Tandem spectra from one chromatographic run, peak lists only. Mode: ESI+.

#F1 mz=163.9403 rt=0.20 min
| m/z | rel. int. |
|---|---|
| 55.935 | 17 |
| 82.014 | 35 |
| 90.948 | 6 |
| 100.024 | 100 |
| 105.935 | 5 |
| 118.035 | 31 |
| 118.942 | 4 |
| 123.040 | 6 |
| 128.071 | 6 |
| 135.945 | 6 |
| 139.982 | 14 |

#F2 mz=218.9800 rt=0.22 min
| m/z | rel. int. |
|---|---|
| 84.081 | 1 |
| 84.960 | 3 |
| 116.989 | 1 |
| 134.999 | 3 |
| 153.009 | 1 |
| 162.994 | 4 |
| 172.978 | 3 |
| 182.962 | 1 |
| 190.989 | 19 |
| 191.989 | 2 |
| 200.973 | 18 |
| 201.973 | 3 |
| 218.984 | 100 |

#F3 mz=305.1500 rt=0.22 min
| m/z | rel. int. |
|---|---|
| 67.069 | 4 |
| 70.929 | 4 |
| 108.005 | 5 |
| 122.925 | 100 |
| 129.102 | 7 |
| 191.076 | 34 |
| 211.931 | 5 |
| 237.069 | 36 |
| 259.143 | 7 |
| 286.961 | 7 |

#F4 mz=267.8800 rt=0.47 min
| m/z | rel. int. |
|---|---|
| 136.062 | 100 |
| 154.943 | 5 |
| 172.952 | 4 |
| 188.924 | 5 |
| 267.883 | 44 |

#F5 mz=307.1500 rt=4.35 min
| m/z | rel. int. |
|---|---|
| 54.082 | 6 |
| 82.029 | 7 |
| 94.121 | 6 |
| 105.071 | 6 |
| 111.079 | 6 |
| 145.135 | 6 |
| 202.896 | 10 |
| 220.906 | 32 |
| 278.811 | 8 |
| 289.181 | 14 |
| 307.151 | 100 |

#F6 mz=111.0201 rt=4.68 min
| m/z | rel. int. |
|---|---|
| 55.935 | 6 |
| 69.934 | 16 |
| 70.942 | 24 |
| 70.958 | 41 |
| 77.999 | 10 |
| 87.004 | 60 |
| 88.004 | 100 |
| 88.953 | 9 |
| 88.969 | 16 |
| 89.002 | 19 |
| 96.009 | 6 |
| 97.010 | 42 |
| 98.007 | 8 |

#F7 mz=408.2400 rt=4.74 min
| m/z | rel. int. |
|---|---|
| 81.012 | 8 |
| 95.049 | 8 |
| 129.054 | 10 |
| 151.112 | 11 |
| 177.129 | 10 |
| 213.887 | 10 |
| 249.850 | 11 |
| 329.066 | 12 |
| 408.244 | 100 |

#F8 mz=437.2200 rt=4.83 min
| m/z | rel. int. |
|---|---|
| 62.944 | 5 |
| 113.095 | 5 |
| 154.863 | 7 |
| 209.078 | 11 |
| 277.104 | 23 |
| 293.099 | 100 |
| 294.102 | 8 |
| 361.960 | 8 |
| 437.214 | 32 |

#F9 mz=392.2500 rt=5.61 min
| m/z | rel. int. |
|---|---|
| 65.004 | 9 |
| 75.955 | 9 |
| 94.012 | 10 |
| 267.948 | 12 |
| 351.185 | 100 |
| 369.195 | 53 |
| 392.247 | 99 |

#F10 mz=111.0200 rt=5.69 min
| m/z | rel. int. |
|---|---|
| 69.934 | 5 |
| 70.942 | 17 |
| 70.958 | 18 |
| 77.999 | 20 |
| 87.004 | 100 |
| 88.004 | 77 |
| 88.952 | 6 |
| 88.968 | 6 |
| 89.002 | 12 |
| 96.009 | 8 |
| 97.010 | 30 |
| 98.007 | 6 |

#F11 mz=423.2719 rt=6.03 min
| m/z | rel. int. |
|---|---|
| 86.896 | 7 |
| 216.267 | 8 |
| 252.268 | 26 |
| 349.149 | 13 |
| 398.123 | 7 |
| 423.271 | 100 |

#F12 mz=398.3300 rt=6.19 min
| m/z | rel. int. |
|---|---|
| 60.081 | 16 |
| 67.968 | 5 |
| 85.028 | 100 |
| 98.099 | 6 |
| 398.324 | 50 |

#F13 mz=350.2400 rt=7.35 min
| m/z | rel. int. |
|---|---|
| 71.965 | 19 |
| 78.885 | 18 |
| 109.101 | 29 |
| 236.168 | 25 |
| 308.260 | 100 |
| 345.336 | 20 |
| 350.240 | 99 |

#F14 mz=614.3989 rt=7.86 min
| m/z | rel. int. |
|---|---|
| 55.935 | 23 |
| 72.937 | 15 |
| 90.948 | 5 |
| 129.971 | 4 |
| 165.971 | 7 |
| 255.069 | 5 |
| 275.073 | 12 |
| 277.089 | 14 |
| 278.096 | 18 |
| 295.100 | 4 |
| 332.141 | 11 |
| 334.158 | 100 |
| 335.162 | 7 |

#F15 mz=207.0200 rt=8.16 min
| m/z | rel. int. |
|---|---|
| 115.964 | 100 |
| 116.972 | 4 |
| 133.975 | 26 |
| 165.991 | 7 |
| 184.001 | 10 |

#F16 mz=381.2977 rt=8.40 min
| m/z | rel. int. |
|---|---|
| 59.978 | 4 |
| 171.031 | 5 |
| 172.991 | 5 |
| 174.990 | 10 |
| 176.985 | 7 |
| 183.049 | 6 |
| 185.011 | 9 |
| 187.006 | 11 |
| 188.206 | 4 |
| 189.006 | 24 |
| 191.002 | 9 |
| 197.063 | 5 |
| 199.026 | 6 |
| 203.021 | 10 |
| 213.041 | 5 |
| 220.959 | 5 |
| 340.187 | 8 |
| 381.297 | 100 |

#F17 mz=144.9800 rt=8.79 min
| m/z | rel. int. |
|---|---|
| 62.929 | 20 |
| 103.955 | 11 |
| 121.966 | 100 |

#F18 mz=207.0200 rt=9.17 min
| m/z | rel. int. |
|---|---|
| 115.964 | 100 |
| 116.972 | 6 |
| 133.975 | 25 |
| 165.991 | 6 |
| 184.001 | 10 |

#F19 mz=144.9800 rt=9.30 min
| m/z | rel. int. |
|---|---|
| 62.929 | 20 |
| 103.956 | 12 |
| 121.966 | 100 |
| 144.982 | 4 |

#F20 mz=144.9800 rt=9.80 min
| m/z | rel. int. |
|---|---|
| 62.929 | 17 |
| 103.956 | 12 |
| 121.966 | 100 |

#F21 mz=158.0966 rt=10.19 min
| m/z | rel. int. |
|---|---|
| 58.042 | 4 |
| 90.977 | 37 |
| 102.092 | 5 |
| 117.051 | 5 |
| 158.096 | 100 |

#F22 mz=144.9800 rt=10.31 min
| m/z | rel. int. |
|---|---|
| 62.929 | 23 |
| 103.956 | 14 |
| 121.966 | 100 |
| 144.982 | 5 |

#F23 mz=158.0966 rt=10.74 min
| m/z | rel. int. |
|---|---|
| 54.020 | 4 |
| 90.977 | 28 |
| 117.960 | 8 |
| 158.097 | 100 |

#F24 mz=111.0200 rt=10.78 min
| m/z | rel. int. |
|---|---|
| 51.187 | 7 |
| 70.066 | 100 |

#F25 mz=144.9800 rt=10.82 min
| m/z | rel. int. |
|---|---|
| 62.929 | 20 |
| 103.956 | 11 |
| 121.966 | 100 |

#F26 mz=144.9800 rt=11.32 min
| m/z | rel. int. |
|---|---|
| 62.929 | 21 |
| 103.956 | 11 |
| 121.966 | 100 |
| 144.982 | 5 |

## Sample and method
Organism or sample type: Mus musculus
Acquired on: Q Exactive
Study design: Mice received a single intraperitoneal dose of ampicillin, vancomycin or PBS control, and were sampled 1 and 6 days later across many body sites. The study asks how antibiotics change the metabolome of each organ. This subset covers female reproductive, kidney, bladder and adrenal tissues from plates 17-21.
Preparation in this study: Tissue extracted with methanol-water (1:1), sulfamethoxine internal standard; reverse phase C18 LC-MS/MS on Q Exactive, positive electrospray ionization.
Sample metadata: sex: female; method: C18 reverse phase, positive ESI, Q Exactive; material: uterus; extract: methanol-water (1:1)
Data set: ABX 3D Mouse Plates 17-21
Keywords: Antibiotics, mouse models
